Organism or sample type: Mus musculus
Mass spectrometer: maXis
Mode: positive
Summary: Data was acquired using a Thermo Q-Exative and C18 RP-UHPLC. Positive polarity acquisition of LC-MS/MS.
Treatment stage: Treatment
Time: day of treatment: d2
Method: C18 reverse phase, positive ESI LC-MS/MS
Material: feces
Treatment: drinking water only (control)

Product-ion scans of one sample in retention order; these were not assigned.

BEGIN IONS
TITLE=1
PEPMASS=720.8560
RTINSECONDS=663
720.856 100
701.509 17
701.845 13
489.335 6
719.003 5
380.259 5
702.174 5
686.483 5
117.095 4
718.766 4
495.337 3
554.390 3
273.700 3
719.261 3
685.781 3
351.245 3
505.360 3
674.975 3
496.357 3
634.457 3
634.938 3
389.267 3
518.368 3
402.278 3
477.315 3
387.254 3
717.178 3
186.131 3
698.711 3
718.188 2
431.298 2
460.315 2
708.223 2
END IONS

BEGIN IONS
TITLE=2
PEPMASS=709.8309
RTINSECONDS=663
687.167 100
686.833 78
687.499 69
687.833 48
706.180 16
688.169 14
707.746 13
706.515 11
706.846 9
707.182 8
688.505 6
707.500 6
708.000 5
708.245 4
491.348 4
696.986 4
END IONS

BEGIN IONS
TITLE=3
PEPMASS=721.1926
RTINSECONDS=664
721.194 100
701.513 5
431.801 3
702.170 3
701.841 3
431.293 3
496.347 2
460.332 2
117.097 2
402.275 2
718.760 2
438.311 2
607.425 2
87.048 2
447.311 2
380.768 2
718.859 2
467.330 2
686.817 2
719.245 2
342.230 2
605.929 2
518.860 2
525.374 2
563.412 2
719.495 1
549.401 1
547.388 1
351.242 1
719.530 1
END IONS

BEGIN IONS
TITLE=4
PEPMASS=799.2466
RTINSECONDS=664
799.245 100
750.546 19
687.164 16
687.501 15
686.832 12
750.886 9
750.209 8
751.556 7
735.526 6
687.829 6
467.828 4
402.270 4
313.222 4
493.313 4
157.131 4
526.864 4
151.087 4
525.375 3
490.338 3
735.878 3
419.277 3
751.218 3
526.364 3
233.181 3
751.907 3
723.526 3
737.534 3
736.192 3
447.323 3
473.381 2
435.279 2
663.462 2
179.126 2
686.253 2
345.224 2
END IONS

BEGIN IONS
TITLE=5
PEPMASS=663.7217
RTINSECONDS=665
663.723 100
512.350 10
381.254 8
359.234 8
504.345 8
459.328 8
511.371 8
432.297 7
158.972 6
606.936 6
375.237 6
607.425 6
439.293 6
393.222 6
523.342 6
381.751 6
532.362 6
221.144 6
417.276 6
115.082 6
330.221 6
411.292 6
484.322 6
651.453 6
END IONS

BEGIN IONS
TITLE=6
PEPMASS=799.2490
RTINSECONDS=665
799.249 100
686.832 12
750.879 6
687.500 5
751.213 5
750.553 5
687.169 4
751.552 4
750.203 4
680.507 3
735.878 3
374.251 3
87.048 3
206.153 3
402.277 2
754.545 2
736.206 2
117.099 2
533.375 2
505.353 2
381.255 2
750.977 2
721.876 2
555.391 2
665.472 2
548.378 2
687.832 2
606.439 2
721.183 2
735.527 2
738.544 2
429.319 2
177.121 2
562.396 2
733.527 2
744.866 2
END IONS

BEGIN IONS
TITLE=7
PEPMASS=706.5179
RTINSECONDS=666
706.518 100
687.169 52
686.839 37
687.505 21
687.839 11
447.316 10
409.288 6
702.844 6
686.995 5
679.499 5
389.270 5
331.224 5
674.982 4
702.513 4
438.314 4
177.130 3
688.195 3
380.264 3
554.400 3
400.778 3
505.349 3
703.182 3
438.814 3
561.380 3
525.871 3
622.457 3
END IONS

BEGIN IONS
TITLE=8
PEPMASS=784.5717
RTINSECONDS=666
784.572 100
735.872 21
736.207 18
736.538 9
735.538 8
736.877 4
87.048 3
352.238 3
482.845 3
431.302 3
687.173 3
737.194 2
518.374 2
540.882 2
779.885 2
767.543 2
526.366 2
721.194 2
117.096 2
467.338 2
540.380 2
736.796 2
503.348 2
489.351 2
380.243 2
439.300 2
739.515 2
756.802 2
687.845 2
781.571 2
468.316 2
734.782 2
219.164 2
END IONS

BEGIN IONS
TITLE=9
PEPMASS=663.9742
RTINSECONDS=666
663.972 100
424.278 12
504.863 11
467.333 11
133.096 11
511.354 11
554.379 10
438.311 10
432.304 10
157.137 9
660.461 9
584.410 9
654.117 9
508.694 8
495.345 8
313.218 8
404.196 8
363.216 8
148.994 8
419.197 8
END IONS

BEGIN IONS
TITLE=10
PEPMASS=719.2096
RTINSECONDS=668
431.298 100
489.347 91
460.327 68
409.289 63
389.276 59
438.308 59
447.313 58
716.186 57
380.264 54
518.869 54
491.348 51
554.398 51
433.300 50
680.503 48
402.780 48
505.366 47
717.179 47
496.357 44
431.812 43
179.126 42
563.404 41
460.834 40
679.499 39
518.366 39
409.790 37
716.522 37
373.252 37
438.813 36
549.390 36
715.513 35
467.837 35
END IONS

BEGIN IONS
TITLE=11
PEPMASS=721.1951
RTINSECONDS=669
721.195 100
431.303 2
489.344 2
402.278 1
518.369 1
447.317 1
467.335 1
373.258 1
375.254 1
665.480 1
433.297 1
402.780 1
563.407 1
460.826 1
467.835 1
389.270 1
380.770 1
351.239 1
438.308 1
409.290 1
496.352 1
549.390 1
460.322 1
554.900 1
518.871 1
175.143 1
117.097 1
179.122 1
END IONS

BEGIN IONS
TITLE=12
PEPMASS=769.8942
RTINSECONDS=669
769.896 100
721.192 19
721.528 17
721.861 15
720.860 11
446.302 4
722.192 4
722.523 4
447.308 4
405.261 4
373.253 4
737.536 3
463.305 3
504.342 3
424.294 3
475.325 3
511.347 3
417.283 3
764.976 3
388.262 3
750.209 3
330.210 3
157.128 3
533.381 3
438.303 3
750.540 3
579.398 2
766.216 2
751.234 2
665.483 2
244.183 2
389.272 2
253.835 2
375.264 2
380.260 2
END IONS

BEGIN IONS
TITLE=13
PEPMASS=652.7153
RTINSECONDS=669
652.714 100
410.790 7
504.353 7
175.139 6
424.307 6
540.371 5
343.218 5
339.223 5
387.252 5
519.375 5
553.456 5
641.617 5
417.278 5
467.857 5
395.276 4
493.699 4
570.886 4
468.331 4
401.266 4
526.355 4
527.370 4
555.877 4
END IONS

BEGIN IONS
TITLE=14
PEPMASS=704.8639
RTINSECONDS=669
467.328 100
389.272 93
496.352 92
447.316 88
701.842 88
409.284 86
679.493 80
380.264 72
438.810 66
438.306 61
525.383 59
563.404 56
702.175 55
467.830 54
186.134 51
621.450 46
505.356 45
525.877 42
117.098 41
371.255 41
233.189 39
157.129 38
702.843 37
331.225 36
409.792 35
487.349 34
175.140 34
701.502 34
158.975 32
137.110 31
END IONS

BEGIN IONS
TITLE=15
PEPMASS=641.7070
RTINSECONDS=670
641.708 100
447.310 22
606.915 17
410.277 17
333.204 16
459.326 15
417.289 15
424.293 15
381.253 14
555.383 13
446.314 12
638.789 12
419.261 12
158.979 12
562.906 12
303.022 11
554.403 11
570.929 11
315.207 11
511.362 11
210.059 11
594.345 11
475.828 11
538.356 11
327.262 11
478.655 11
482.325 11
END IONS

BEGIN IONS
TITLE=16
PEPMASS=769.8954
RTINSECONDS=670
769.894 100
721.525 10
720.862 8
721.196 7
721.860 3
722.197 3
562.911 2
117.097 2
395.269 2
467.832 2
726.854 2
467.333 2
621.437 1
409.281 1
402.273 1
438.310 1
649.453 1
255.172 1
330.720 1
715.503 1
359.241 1
446.331 1
291.234 1
518.365 1
680.498 1
750.562 1
525.377 1
424.797 1
768.130 1
706.185 1
679.478 1
END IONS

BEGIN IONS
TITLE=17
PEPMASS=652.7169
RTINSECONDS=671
652.713 100
556.380 9
396.261 8
645.177 6
89.062 6
217.142 6
469.992 6
620.845 6
518.048 6
489.362 6
496.371 6
571.756 6
378.912 6
87.046 6
411.762 6
628.443 6
643.355 6
285.075 6
315.127 6
605.408 6
628.506 6
494.671 5
117.099 5
520.875 5
569.908 5
144.090 5
END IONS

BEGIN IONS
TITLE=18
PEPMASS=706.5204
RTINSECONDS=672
706.521 100
447.317 3
496.355 3
438.311 2
505.360 2
409.289 2
389.270 2
117.098 2
563.407 2
621.451 1
525.375 1
679.495 1
554.399 1
380.267 1
186.135 1
331.228 1
313.216 1
409.789 1
496.858 1
380.770 1
467.832 1
583.422 1
680.495 1
525.878 1
467.331 1
438.814 1
351.243 1
686.836 1
371.258 1
554.897 1
687.169 1
END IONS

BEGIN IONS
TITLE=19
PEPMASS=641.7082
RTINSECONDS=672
641.712 100
504.345 10
599.432 10
639.430 10
475.331 10
373.253 8
638.143 8
577.400 8
520.360 8
592.910 8
480.176 8
158.108 8
639.939 7
426.289 7
589.988 7
616.070 7
374.241 7
446.290 7
489.315 7
603.943 7
115.081 7
431.670 7
540.255 7
616.771 7
639.792 7
349.245 7
548.046 7
99.092 7
569.426 7
END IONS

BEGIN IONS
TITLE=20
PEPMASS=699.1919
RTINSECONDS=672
467.330 100
409.287 73
447.317 68
496.358 65
554.403 63
438.311 58
438.815 50
117.096 49
525.379 48
380.767 46
380.268 46
313.214 43
389.271 41
679.490 38
467.834 37
331.228 35
525.878 34
439.318 33
157.113 33
175.143 33
215.153 32
496.853 32
621.449 31
503.340 31
371.259 29
322.226 29
553.897 28
409.791 28
612.443 28
505.360 27
233.186 26
553.393 26
526.382 25
612.948 23
351.244 23
176.150 22
END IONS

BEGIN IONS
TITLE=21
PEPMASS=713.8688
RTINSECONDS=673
409.288 100
431.300 91
711.246 87
373.251 84
380.267 82
467.331 81
351.237 74
438.317 74
711.505 73
117.099 72
489.345 68
389.267 67
460.831 66
460.325 63
447.315 61
491.348 60
433.296 59
496.354 56
375.257 56
157.128 52
351.742 50
525.376 50
467.837 49
687.500 47
175.141 46
518.871 46
408.280 46
711.004 46
547.371 46
157.112 45
431.802 44
700.231 44
525.874 42
700.489 42
380.767 41
379.253 39
END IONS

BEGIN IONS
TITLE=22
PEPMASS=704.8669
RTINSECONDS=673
409.287 100
438.310 95
467.333 83
679.494 74
447.317 72
496.856 68
525.378 67
496.354 65
389.271 65
563.406 61
505.358 58
621.451 56
380.265 53
438.812 50
554.395 46
117.096 43
583.424 43
186.134 40
467.836 37
554.902 35
506.363 33
409.789 31
525.880 30
371.259 30
175.143 30
545.393 30
702.177 29
215.158 28
END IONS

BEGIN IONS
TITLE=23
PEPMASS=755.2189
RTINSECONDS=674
755.219 100
706.516 20
706.852 19
706.185 15
707.186 6
707.529 5
482.333 4
424.291 4
419.290 3
438.307 3
496.851 3
117.098 3
157.112 3
467.339 3
351.242 2
685.495 2
99.082 2
711.824 2
621.441 2
460.322 2
366.245 2
512.363 2
467.837 2
511.361 2
735.863 2
707.851 2
737.536 2
603.443 2
453.324 2
583.426 2
511.860 2
540.877 2
313.214 1
373.253 1
END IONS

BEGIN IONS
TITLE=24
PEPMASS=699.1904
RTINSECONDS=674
409.286 100
438.309 92
496.358 87
380.265 64
467.336 60
438.812 54
525.370 54
389.269 52
157.113 48
447.314 43
186.135 43
563.402 41
409.789 33
495.354 31
197.124 31
331.229 30
621.448 28
380.770 28
117.095 26
342.233 26
554.396 26
467.835 25
175.143 25
437.299 24
351.241 24
313.216 24
439.309 23
505.360 21
554.904 21
496.857 20
603.448 20
273.201 20
612.439 19
641.467 19
670.483 19
679.491 18
END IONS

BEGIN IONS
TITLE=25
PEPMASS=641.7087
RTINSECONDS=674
641.708 100
496.352 12
439.199 10
327.245 10
409.795 10
87.048 9
431.307 9
429.304 9
325.230 9
600.429 9
627.441 9
335.728 9
417.292 9
605.663 9
489.338 8
505.385 8
606.421 8
469.321 8
627.939 8
638.806 8
219.100 8
232.115 8
402.946 8
460.324 8
170.981 8
483.999 8
484.327 8
584.909 8
418.271 8
424.779 8
END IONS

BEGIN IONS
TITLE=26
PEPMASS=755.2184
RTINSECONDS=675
755.218 100
706.853 14
706.519 12
706.182 11
707.183 6
707.525 3
424.295 2
511.358 2
186.135 2
453.816 2
172.113 2
651.460 2
389.266 2
525.872 2
447.309 2
496.351 2
419.279 1
429.304 1
735.862 1
375.266 1
496.867 1
540.373 1
381.264 1
438.316 1
525.378 1
366.756 1
175.141 1
482.839 1
569.397 1
351.243 1
593.412 1
158.973 1
395.265 1
467.834 1
679.513 1
END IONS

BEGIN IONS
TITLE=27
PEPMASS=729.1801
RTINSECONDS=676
706.182 100
706.518 84
706.850 79
707.185 40
707.523 12
726.199 6
725.522 6
725.555 5
708.183 4
END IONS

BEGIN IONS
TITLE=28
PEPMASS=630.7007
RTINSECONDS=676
630.698 100
627.953 13
230.993 11
560.155 11
433.298 11
101.104 10
439.289 10
445.298 10
599.943 10
221.014 9
395.264 9
504.009 9
289.158 9
409.287 9
554.911 9
117.098 9
620.428 9
288.961 9
582.381 8
449.983 8
460.322 8
629.121 8
518.369 8
569.870 8
623.446 8
END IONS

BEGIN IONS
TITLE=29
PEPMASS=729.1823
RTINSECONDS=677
706.519 100
706.184 95
706.854 82
707.185 27
707.519 15
725.864 9
725.540 7
706.368 6
707.868 5
726.851 5
726.527 5
687.154 4
END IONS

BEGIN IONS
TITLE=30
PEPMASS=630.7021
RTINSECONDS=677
630.698 100
90.982 26
496.373 20
525.396 18
117.099 17
542.840 15
621.442 14
315.205 13
516.877 13
180.115 13
504.340 13
392.275 12
548.371 12
583.418 12
359.233 12
461.301 11
628.799 11
420.129 11
490.326 11
438.812 11
525.885 11
583.909 11
606.245 11
626.954 11
554.903 11
289.175 10
361.182 10
177.126 10
273.221 10
349.233 10
628.440 10
END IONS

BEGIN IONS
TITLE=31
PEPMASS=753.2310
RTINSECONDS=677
706.518 100
706.185 75
706.852 68
707.193 16
424.293 16
467.331 12
511.358 11
749.868 8
419.278 8
750.212 7
540.382 7
453.323 7
482.338 7
482.835 7
679.494 7
707.522 7
117.095 7
563.406 6
710.504 6
453.818 6
598.926 5
447.317 5
395.268 5
438.821 5
737.546 5
175.140 5
651.460 5
313.215 5
150.105 5
337.716 5
424.798 5
706.424 5
351.237 5
593.414 5
303.190 5
END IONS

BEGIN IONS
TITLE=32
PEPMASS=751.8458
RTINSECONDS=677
706.183 100
706.518 92
706.850 61
707.187 35
438.309 18
467.335 13
554.394 11
395.270 11
707.521 10
511.360 10
380.267 9
117.097 8
409.287 8
453.819 8
389.270 8
750.212 8
525.871 8
679.496 8
489.337 7
425.300 7
749.869 7
424.794 7
447.321 7
525.394 7
453.315 7
233.185 6
402.277 6
366.749 6
496.349 6
651.456 6
737.537 6
175.145 5
395.769 5
749.540 5
END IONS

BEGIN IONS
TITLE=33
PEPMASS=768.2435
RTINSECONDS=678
721.193 100
720.860 89
721.529 80
765.224 50
446.316 47
764.894 42
533.876 38
417.784 36
706.522 36
115.078 33
721.874 32
475.832 32
504.359 32
351.246 31
764.968 30
405.259 30
438.313 29
765.891 29
764.553 28
706.173 26
380.271 26
562.901 26
700.009 25
281.195 25
417.285 25
620.939 25
765.546 24
695.483 24
764.566 24
563.419 23
525.377 23
525.877 23
389.267 22
446.804 22
621.449 22
562.385 22
END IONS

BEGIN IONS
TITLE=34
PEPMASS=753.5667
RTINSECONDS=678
706.521 100
706.186 83
706.854 61
707.186 28
707.520 16
482.338 11
447.320 10
438.313 10
117.097 10
424.293 9
395.272 8
751.210 8
547.382 8
737.531 7
431.298 7
707.861 7
525.383 7
409.290 7
496.356 7
750.808 7
496.861 7
409.789 6
511.361 6
511.859 6
453.314 6
438.812 6
510.346 6
467.326 6
563.410 6
175.144 6
389.269 5
END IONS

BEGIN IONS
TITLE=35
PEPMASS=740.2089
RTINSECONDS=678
740.209 100
402.277 10
721.198 7
686.832 5
409.288 5
438.313 5
438.811 4
175.140 4
87.049 4
467.339 4
720.860 4
721.526 4
491.345 4
736.193 3
433.299 3
234.195 3
373.758 3
629.989 3
549.401 3
518.375 3
545.425 3
150.110 3
576.422 3
695.844 3
679.527 3
737.540 3
424.276 3
721.425 3
447.315 3
735.651 3
419.291 3
END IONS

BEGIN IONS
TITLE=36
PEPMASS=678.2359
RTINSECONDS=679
678.234 100
381.254 13
563.394 11
517.357 11
424.796 10
665.447 10
455.314 10
533.872 9
674.729 9
438.308 9
526.413 9
482.339 8
461.827 8
485.330 8
295.200 8
395.763 8
675.497 8
533.376 8
671.988 8
469.803 7
483.833 7
674.975 7
421.953 7
608.794 7
165.112 7
378.909 7
555.367 7
525.870 7
366.250 7
467.845 7
186.138 7
END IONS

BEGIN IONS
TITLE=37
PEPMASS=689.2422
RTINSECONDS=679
689.239 100
687.507 88
686.832 78
687.169 69
233.190 19
455.310 19
373.263 18
490.829 18
600.410 16
482.330 16
635.459 15
644.440 15
87.051 14
306.196 14
398.676 14
505.353 13
382.260 13
175.140 13
273.163 13
621.448 13
511.932 13
137.117 13
158.974 13
349.219 12
117.096 12
364.248 12
431.286 12
484.821 12
686.492 12
108.091 12
687.352 12
447.313 11
431.802 11
465.341 11
378.258 11
END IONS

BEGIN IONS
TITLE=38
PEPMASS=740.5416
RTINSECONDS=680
740.542 100
460.824 5
721.531 5
389.273 4
344.234 4
438.313 3
433.293 3
737.027 3
489.344 3
373.250 3
460.326 3
447.319 3
720.867 3
375.255 3
721.187 3
721.859 3
467.835 3
700.243 3
577.409 3
700.771 3
157.135 3
373.761 3
505.361 2
665.485 2
431.297 2
715.541 2
723.522 2
342.246 2
737.536 2
351.237 2
576.416 2
738.741 2
402.285 2
END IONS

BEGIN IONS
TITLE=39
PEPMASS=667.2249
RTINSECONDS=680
667.226 100
221.016 14
663.711 12
597.816 11
416.953 10
158.972 10
395.777 9
410.777 9
526.373 9
489.316 9
642.458 9
432.500 9
664.224 9
163.011 9
323.225 9
260.957 8
359.234 8
648.145 8
108.096 8
135.102 8
397.259 8
446.316 8
663.469 8
431.297 8
632.645 8
479.997 8
605.061 8
147.112 8
END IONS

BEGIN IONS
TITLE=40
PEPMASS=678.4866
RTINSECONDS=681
678.482 100
403.272 23
349.200 12
344.234 11
583.422 10
209.808 9
674.993 9
582.382 9
391.267 9
439.791 9
676.483 9
374.242 8
505.850 8
593.418 8
657.453 8
359.257 8
322.193 8
366.242 8
373.760 8
380.255 8
421.940 8
439.301 8
468.340 8
483.330 8
511.864 8
614.419 8
219.171 8
438.303 8
453.813 8
526.357 8
584.906 8
END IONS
